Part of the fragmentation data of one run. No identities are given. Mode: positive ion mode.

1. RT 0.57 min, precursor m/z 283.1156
52.9182 , 5
55.0549 , 7
67.0547 , 12
70.0654 , 7
72.0812 , 7
84.0808 , 8
87.0442 , 9
100.0758 , 10
100.0820 , 9
101.0601 , 9
109.1011 , 8
123.0442 , 10
123.0794 , 8
134.0954 , 7
136.0614 , 11
137.0791 , 9
138.0552 , 6
156.9959 , 7
166.0871 , 8
182.0825 , 8
183.1127 , 11
236.0952 , 9
283.1146 , 100

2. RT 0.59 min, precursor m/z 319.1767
111.0917 , 100
112.0951 , 3
128.1182 , 2
182.1289 , 12
319.1765 , 50

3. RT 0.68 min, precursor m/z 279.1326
82.9480 , 6
116.0709 , 12
128.0709 , 8
136.0760 , 10
149.0227 , 7
149.0597 , 17
174.0541 , 6
180.1006 , 8
215.1382 , 6
279.1328 , 100

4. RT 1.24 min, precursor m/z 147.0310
84.0811 , 2
91.0544 , 3
97.0076 , 7
119.0494 , 3
119.0858 , 3
122.0192 , 9
123.0232 , 2
123.9650 , 4
124.0151 , 100
130.0289 , 6
142.0258 , 13
147.0316 , 3

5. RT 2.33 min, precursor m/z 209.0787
54.0376 , 4
56.9654 , 5
72.9868 , 4
93.0701 , 7
107.0856 , 11
109.0652 , 5
109.1009 , 8
117.0703 , 5
121.1015 , 5
149.0601 , 12
151.1119 , 8
164.1071 , 11
167.0705 , 6
192.1030 , 8
203.9390 , 11
209.0788 , 100

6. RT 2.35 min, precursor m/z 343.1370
53.9396 , 6
60.9111 , 5
81.9218 , 5
84.0812 , 6
86.0759 , 6
130.0865 , 14
170.9624 , 6
297.0755 , 6
343.1359 , 100

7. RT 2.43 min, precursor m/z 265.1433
64.0014 , 6
67.0546 , 6
84.0812 , 7
93.0699 , 8
95.0492 , 13
95.0860 , 6
109.0643 , 8
119.0854 , 10
121.0648 , 11
123.0805 , 8
135.0804 , 23
136.8205 , 6
147.0802 , 11
156.1039 , 6
159.0806 , 9
159.1172 , 11
161.0965 , 16
165.0910 , 11
173.0965 , 7
175.0755 , 16
175.1115 , 11
187.1118 , 17
189.1288 , 7
193.0861 , 8
199.1113 , 10
203.1063 , 12
247.1322 , 14
265.1421 , 100

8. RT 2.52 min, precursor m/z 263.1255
120.0808 , 4
187.1738 , 4
263.1246 , 100

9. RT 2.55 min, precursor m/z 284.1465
100.1246 , 6
121.0275 , 5
200.9181 , 6
258.0660 , 7
265.1409 , 5
284.1472 , 100

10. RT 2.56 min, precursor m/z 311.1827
107.0489 , 5
157.0955 , 6
160.7992 , 4
238.8798 , 5
311.1841 , 100

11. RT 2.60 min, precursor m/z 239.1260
56.9655 , 7
133.1013 , 7
135.0806 , 10
137.0959 , 6
147.1172 , 7
221.1148 , 10
239.1251 , 100

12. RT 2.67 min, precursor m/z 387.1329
130.0861 , 3
132.1019 , 2
195.0333 , 3
213.0439 , 24
231.0542 , 100
232.0581 , 5
249.0651 , 36
287.1160 , 3
342.9517 , 2
387.1307 , 25

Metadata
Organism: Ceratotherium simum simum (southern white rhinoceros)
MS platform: Q Exactive
Sample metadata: extract: methanol-water (1:1); sex: female; method: C18 reverse phase, positive ESI, Q Exactive; setting: zoo; latitude and longitude as deposited: 32.88 N, 117.23 W; health: healthy; material: feces
Study: SD Zoo - Rhino fecal samples 2019
Tags: Rhino, fecal
